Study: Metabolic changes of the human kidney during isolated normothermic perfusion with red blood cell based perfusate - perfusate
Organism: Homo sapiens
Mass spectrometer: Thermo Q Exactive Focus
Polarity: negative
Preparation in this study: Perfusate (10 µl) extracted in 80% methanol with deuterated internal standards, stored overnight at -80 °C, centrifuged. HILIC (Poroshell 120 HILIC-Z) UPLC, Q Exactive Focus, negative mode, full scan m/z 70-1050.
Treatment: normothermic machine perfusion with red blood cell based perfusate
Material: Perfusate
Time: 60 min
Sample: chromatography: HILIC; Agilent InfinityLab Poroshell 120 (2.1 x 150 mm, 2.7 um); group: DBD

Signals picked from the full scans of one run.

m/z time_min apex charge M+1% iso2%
123.056 1.47 3.3e5 - - -
311.295 1.47 3.1e5 1 24 -
166.040 1.47 7.1e5 1 8 -
267.232 1.47 6.2e5 1 20 -
149.009 1.47 5.2e5 - - -
283.263 1.48 3.9e7 1 20 2
279.233 1.48 2.4e7 1 19 -
165.040 1.48 6.9e6 1 4 6
223.028 1.48 2.9e6 - - -
269.248 1.48 1.4e6 1 18 -
260.023 1.48 1.2e6 1 9 -
297.046 1.48 1.0e6 - - -
351.220 1.48 8.9e5 1 17 -
149.072 1.48 7.7e5 1 12 -
163.112 1.48 3.8e5 - - -
343.284 1.48 3.8e5 1 26 60
255.232 1.48 9.8e7 1 18 1
253.217 1.48 9.1e6 1 16 -
277.217 1.48 2.3e6 1 18 -
315.253 1.48 1.5e6 1 20 29
299.026 1.48 1.4e6 - - -
109.040 1.48 6.3e5 - - -
243.899 1.48 4.5e5 - - -
301.238 1.48 3.9e5 1 21 -
349.073 1.48 3.3e5 - - -
537.488 1.48 3.3e5 1 46 -
511.473 1.48 3.3e5 1 40 -
277.144 1.49 3.9e6 1 15 -
241.217 1.49 1.6e6 1 16 -
225.007 1.49 7.5e5 - - -
327.253 1.49 3.9e5 1 23 -
536.626 1.49 2.9e5 1 38 -
254.371 1.49 1.0e8 1 15 1
253.365 1.49 2.3e7 - - -
227.201 1.49 5.9e6 1 14 -
314.392 1.49 3.1e6 1 16 13
252.358 1.49 3.0e6 - - -
223.097 1.49 1.1e6 1 12 -
313.385 1.49 6.1e5 - - -
510.611 1.49 5.9e5 1 31 -
350.358 1.49 5.9e5 1 18 -
509.749 1.49 4.3e5 - - -
225.186 1.49 3.8e5 - - -
151.051 1.49 3.6e5 - - -
336.374 1.49 3.5e5 - - -
251.352 1.49 3.2e5 - - -
293.175 1.50 1.3e7 1 18 2
199.170 1.50 2.0e6 1 11 -
356.171 1.50 1.3e6 1 18 -
297.243 1.50 7.2e5 1 22 -
236.105 1.50 6.2e5 1 15 -
300.376 1.50 4.8e5 1 15 -
221.154 1.50 4.3e5 - - -
185.154 1.50 3.9e5 1 13 -
271.227 1.50 3.8e5 1 19 -
171.102 1.50 3.6e5 - - -
309.171 1.50 3.5e5 - - -
595.493 1.50 3.3e5 1 46 -
157.123 1.50 7.4e6 1 9 -
187.134 1.50 5.5e5 - - -
516.155 1.50 3.7e5 1 26 -
416.155 1.50 3.3e5 1 17 -
166.983 1.50 3.0e5 - - -
129.056 1.51 7.8e6 1 6 -
346.099 1.51 4.3e6 1 12 6
286.078 1.51 1.9e6 1 7 7
166.054 1.52 1.1e6 - - -
165.019 1.54 1.1e6 - - -
121.029 1.54 7.8e5 1 9 -
169.017 1.55 3.0e5 - - -
108.996 1.56 3.4e5 - - -
141.017 1.58 7.8e6 1 4 1
84.009 1.58 5.0e5 - - -
171.023 1.62 1.6e6 - - -
353.160 1.62 1.4e6 - - -
172.040 1.62 1.3e6 1 9 -
157.087 1.62 4.0e5 1 7 -
159.102 1.64 2.5e7 1 9 -
133.050 1.64 3.0e5 - - -
178.815 1.65 3.6e5 - - -
146.966 1.71 2.4e6 - - -
243.899 1.72 1.3e6 - - -
245.894 1.72 4.1e5 - - -
216.880 1.75 4.8e5 - - -
132.868 1.76 7.1e5 - - -
134.865 1.77 4.8e5 - - -
189.861 1.77 6.6e5 - - -
191.858 1.77 5.3e5 - - -
134.894 1.80 1.7e7 - - -
136.891 1.80 4.9e6 - - -
135.894 1.80 1.8e6 - - -
132.900 1.82 9.7e5 - - -
137.892 1.82 4.5e5 - - -
117.004 1.88 4.4e5 - - -
182.093 1.90 7.5e5 1 9 -
216.853 1.90 3.4e5 - - -
115.921 1.92 3.8e6 - - -
130.944 1.92 2.7e6 - - -
230.012 1.92 3.8e5 - - -
132.923 1.92 5.9e5 - - -
172.958 1.92 2.9e5 - - -
260.023 1.94 6.7e5 1 10 4
155.001 1.95 4.9e6 1 2 3
117.928 1.95 1.6e6 - - -
165.019 1.95 1.3e6 - - -
94.980 1.95 8.1e5 - - -
118.927 1.95 4.1e5 - - -
116.928 1.95 1.4e7 - - -
90.019 1.96 1.1e6 - - -
121.031 1.96 4.6e5 - - -
377.236 1.98 5.8e5 1 24 -
303.232 1.98 4.8e5 1 22 -
132.954 1.98 3.4e5 - - -
281.248 1.99 1.3e7 1 20 -
87.009 1.99 2.7e6 - - -
317.225 1.99 6.8e5 1 18 33
311.168 1.99 4.8e5 - - -
111.020 1.99 4.8e5 - - -
325.184 1.99 4.4e5 1 19 -
279.233 1.99 3.6e6 1 18 -
80.917 1.99 9.0e5 - - -
379.252 1.99 7.7e5 1 20 -
114.934 1.99 6.2e5 - - -
283.264 2.00 1.9e7 1 19 2
115.040 2.00 1.0e6 1 5 -
319.240 2.00 8.4e5 1 19 29
269.248 2.00 7.5e5 1 20 -
277.217 2.00 3.2e5 1 22 -
255.233 2.00 4.1e7 1 17 1
253.217 2.00 2.6e6 1 15 -
351.220 2.00 1.5e6 1 20 -
130.957 2.00 1.1e6 - - -
140.986 2.00 9.9e5 - - -
291.209 2.00 8.8e5 1 19 32
78.919 2.00 8.5e5 - - -
315.253 2.00 4.9e5 1 22 101
241.217 2.01 1.3e6 1 14 -
151.051 2.01 9.2e5 1 6 -
350.358 2.01 5.2e5 1 15 -
273.091 2.01 3.3e5 1 13 -
254.371 2.02 1.8e7 1 15 1
253.365 2.02 4.1e6 - - -
227.201 2.02 2.8e6 1 13 -
229.057 2.02 8.0e5 1 8 -
314.392 2.02 5.6e5 1 16 41
252.358 2.02 5.1e5 - - -
223.097 2.02 4.3e5 - - -
322.055 2.02 3.4e6 1 9 37
92.928 2.02 1.7e6 - - -
94.925 2.02 1.1e6 - - -
380.013 2.02 3.4e5 1 11 80
171.023 2.03 1.7e6 1 6 4
199.170 2.03 7.8e5 1 12 -
277.144 2.03 7.3e5 1 16 -
119.947 2.03 6.2e5 - - -
171.139 2.03 1.7e6 1 9 -
115.007 2.03 1.3e6 - - -
268.166 2.04 4.2e5 1 14 -
157.123 2.05 1.2e7 1 10 -
329.152 2.05 1.1e6 1 19 31
129.056 2.05 1.4e7 1 6 -
293.175 2.05 3.2e6 1 17 2
135.894 2.05 1.4e6 - - -
143.107 2.06 1.4e7 1 8 -
144.045 2.09 3.2e5 - - -
129.092 2.13 9.0e5 - - -
194.906 2.14 2.5e6 - - -
195.906 2.14 4.0e5 - - -
115.076 2.33 8.3e5 - - -
299.045 2.33 5.2e5 - - -
157.087 2.36 3.1e5 1 9 -
132.868 2.46 6.6e5 - - -
134.865 2.46 4.5e5 - - -
353.160 2.60 2.4e6 1 19 -
389.137 2.60 6.9e5 - - -
159.102 2.67 1.7e7 1 9 -
195.079 2.70 5.2e5 - - -
239.055 2.82 3.5e5 1 9 -
90.019 2.87 1.0e6 - - -
281.036 2.99 4.0e5 - - -
279.039 3.04 1.3e6 1 9 -
187.003 3.14 3.9e5 1 7 -
152.029 3.16 7.1e5 - - -
136.028 3.18 3.4e5 - - -
92.025 3.20 4.1e5 1 7 -
135.031 3.20 3.0e7 1 5 -
151.026 3.20 1.3e7 - - -
171.008 3.20 8.2e6 1 5 33
123.949 3.34 4.6e5 - - -
330.918 3.34 3.8e5 1 28 45
197.973 3.36 7.4e5 - - -
208.934 3.36 4.8e5 - - -
87.972 3.37 9.1e5 - - -
144.970 3.37 8.7e5 - - -
142.973 3.37 2.5e6 - - -
140.976 3.37 2.4e6 - - -
195.976 3.37 1.5e6 - - -
72.943 3.37 1.2e6 - - -
193.979 3.37 1.1e6 - - -
158.939 3.37 9.2e5 - - -
89.970 3.37 6.7e5 - - -
125.946 3.37 4.6e5 - - -
185.022 3.38 3.4e5 - - -
70.946 3.39 1.4e6 - - -
252.941 3.39 4.3e5 - - -
198.954 3.39 4.1e5 - - -
164.839 3.52 7.5e5 - - -
163.840 3.52 3.0e5 - - -
162.842 3.56 8.1e5 - - -
166.835 3.56 3.2e5 - - -
220.971 3.59 6.3e5 - - -
271.075 3.60 2.2e6 1 11 4
369.155 3.60 9.9e5 1 18 -
405.132 3.60 3.8e5 - - -
98.967 3.62 4.7e5 - - -
148.028 3.63 5.4e6 1 4 35
96.970 3.63 1.3e6 - - -
174.964 3.63 6.7e5 1 10 -
159.939 3.65 4.9e5 - - -
160.935 3.66 1.8e6 - - -
238.912 3.66 3.9e5 - - -
131.035 3.68 7.1e5 - - -
165.019 3.69 1.2e6 - - -
87.045 3.69 3.3e5 1 5 -
131.071 3.77 3.3e6 - - -
135.971 3.77 4.1e5 - - -
261.087 3.78 2.9e5 - - -
146.046 3.79 4.2e5 - - -
137.891 3.89 4.6e5 - - -
134.895 3.89 1.7e7 - - -
175.047 3.91 4.3e5 - - -
132.900 3.92 9.8e5 - - -
136.891 3.94 5.1e6 - - -
135.894 3.94 1.8e6 - - -
112.051 3.98 1.4e7 - - -
113.055 4.02 6.2e5 - - -
119.947 4.05 4.8e5 - - -
146.966 4.07 2.4e6 - - -
125.024 4.07 4.5e5 - - -
178.051 4.30 7.2e5 - - -
146.028 4.56 3.5e5 1 6 -
101.024 4.89 5.2e5 - - -
161.913 5.40 3.5e5 - - -
207.058 5.46 3.0e5 1 11 -
201.038 5.46 9.0e5 - - -
90.028 5.47 4.0e6 - - -
185.076 5.47 6.1e5 - - -
204.048 5.49 1.0e6 - - -
174.037 5.50 4.1e5 - - -
192.065 5.51 9.2e5 - - -
171.027 5.51 6.8e5 - - -
193.062 5.53 4.0e6 - - -
91.029 5.54 4.6e5 - - -
190.052 5.54 1.4e7 - - -
187.042 5.54 1.2e7 1 10 -
89.024 5.55 7.5e7 - - -
92.034 5.55 4.7e7 1 0 1
189.055 5.55 3.3e6 - - -
91.031 5.55 3.0e6 - - -
186.045 5.55 2.9e6 - - -
182.066 5.55 2.0e6 - - -
192.058 5.55 4.4e5 - - -
179.056 5.56 1.7e6 1 11 -
189.049 5.56 8.4e5 - - -
191.055 5.56 7.4e5 - - -
376.110 5.57 3.0e5 - - -
158.072 5.63 9.4e5 - - -
146.983 5.63 3.2e5 - - -
147.092 5.65 1.2e6 - - -
245.093 5.70 7.6e5 1 16 -
133.077 6.04 4.2e5 - - -
103.040 6.70 3.9e6 1 5 -
243.899 6.92 6.5e5 - - -
109.040 7.26 3.7e5 - - -
73.029 7.29 8.0e5 - - -
285.001 7.72 3.7e5 - - -
218.042 7.79 3.6e5 - - -
221.053 7.81 3.7e6 - - -
215.033 7.81 1.7e6 - - -
223.050 7.81 1.2e6 - - -
222.076 7.81 7.0e5 - - -
190.052 7.81 5.5e5 - - -
217.030 7.81 5.1e5 - - -
187.042 7.81 4.2e5 - - -
216.036 7.86 3.2e5 - - -
179.056 7.87 1.4e6 - - -
182.066 7.87 3.5e5 - - -
245.097 7.89 1.9e6 - - -
167.065 7.89 3.8e5 - - -
248.071 7.90 2.3e6 - - -
186.103 7.90 1.5e6 - - -
186.100 7.94 3.1e5 - - -
246.121 7.95 4.0e5 - - -
239.077 7.95 7.9e5 - - -
249.095 7.95 4.5e5 - - -
185.076 7.97 3.1e6 - - -
242.051 7.97 1.0e6 - - -
158.939 8.04 3.9e5 - - -
237.077 8.09 9.0e5 1 12 -
244.067 8.23 1.7e6 1 6 -
217.048 8.24 2.1e6 1 6 32
241.093 8.25 5.6e5 - - -
182.075 8.26 3.8e5 1 19 -
146.046 8.26 1.4e6 1 5 -
128.035 8.29 5.6e6 1 6 1
310.114 8.31 3.9e5 1 11 -
314.118 8.31 3.5e5 1 6 -
371.136 8.31 3.1e5 - - -
181.071 8.31 6.1e6 - - -
375.140 8.31 3.1e5 1 7 -
171.066 8.38 8.2e5 1 8 -
164.071 8.41 3.2e6 - - -
185.056 8.42 2.4e6 1 8 1
165.075 8.43 3.1e5 - - -
103.003 8.46 4.1e5 1 4 -
130.087 8.61 8.9e6 1 7 -
247.050 8.65 4.9e5 1 13 5
194.905 8.66 1.0e6 - - -
132.868 8.76 1.3e6 - - -
134.865 8.76 1.3e6 - - -
203.082 8.87 1.8e6 1 11 -
146.046 8.88 3.6e5 1 6 -
123.021 8.89 4.3e5 - - -
128.035 8.95 1.5e6 1 5 -
176.092 9.00 7.3e5 - - -
148.043 9.08 1.3e6 1 6 -
136.863 9.08 3.1e5 - - -
833.883 9.27 4.0e5 1 24 -
185.056 9.31 5.6e5 - - -
180.066 9.49 3.2e6 - - -
116.072 9.50 2.2e6 1 5 -
124.007 9.52 1.4e6 1 2 -
146.966 9.60 1.9e6 - - -
114.056 9.67 1.1e6 1 6 -
127.001 9.76 7.2e5 - - -
105.019 9.78 3.3e5 - - -
172.958 9.83 3.8e5 - - -
146.046 9.86 2.4e6 - - -
133.050 9.86 4.0e5 - - -
141.017 9.88 1.3e7 - - -
156.990 9.88 4.7e5 - - -
231.023 9.88 3.4e5 - - -
105.019 9.89 4.2e5 - - -
142.020 10.00 6.3e5 - - -
105.019 10.03 4.6e5 1 4 -
234.975 10.11 3.8e5 - - -
123.021 10.14 1.1e6 1 3 -
239.077 10.15 2.2e6 1 9 -
242.051 10.15 7.3e5 - - -
215.032 10.15 4.9e5 - - -
179.056 10.17 1.8e6 - - -
135.030 10.35 3.4e5 - - -
88.040 10.43 3.0e6 - - -
91.050 10.43 1.5e6 - - -
159.077 10.44 6.4e5 - - -
121.029 10.44 5.3e5 1 9 -
193.035 10.47 5.9e5 - - -
165.019 10.48 3.2e6 1 8 1
118.051 10.48 2.1e6 - - -
130.062 10.61 1.1e6 1 4 -
187.097 10.71 5.0e5 1 9 -
247.990 10.75 3.4e5 - - -
145.014 10.75 3.6e6 1 10 10
101.024 10.75 4.8e5 1 9 7
232.046 10.78 3.3e5 1 10 -
165.040 10.78 3.3e5 - - -
74.025 10.78 3.0e5 - - -
195.051 10.79 2.9e6 1 6 1
135.030 10.80 5.2e5 1 4 -
145.061 10.83 2.3e6 - - -
131.046 10.84 6.9e5 - - -
104.035 10.84 1.4e6 1 10 -
457.028 10.85 6.2e5 1 21 6
644.188 10.86 4.1e5 - - -
716.215 10.86 3.5e5 - - -
103.003 10.86 3.3e5 - - -
120.038 10.86 9.2e5 - - -
715.212 10.87 1.3e6 - - -
173.009 10.88 1.1e7 1 7 -
357.103 10.89 4.4e7 1 14 3
439.106 10.89 3.4e5 1 17 -
723.198 10.89 7.5e5 1 28 -
352.996 10.92 1.0e6 - - -
129.019 10.92 3.3e6 - - -
354.993 10.92 5.8e5 1 20 58
173.496 10.92 4.0e5 - - -
85.029 10.93 4.7e5 1 5 -
111.008 10.93 3.7e5 - - -
94.990 10.94 7.7e5 - - -
148.052 10.94 3.6e5 - - -
348.000 10.95 1.4e7 - - -
706.110 10.95 3.3e5 1 44 -
347.002 10.97 8.8e6 - - -
348.998 10.97 3.3e6 1 12 12
173.995 10.97 6.9e5 - - -
172.998 10.98 1.8e6 - - -
455.070 10.99 5.6e6 1 13 3
148.052 11.00 7.1e5 - - -
146.046 11.01 7.6e6 1 10 -
156.084 11.01 6.5e5 - - -
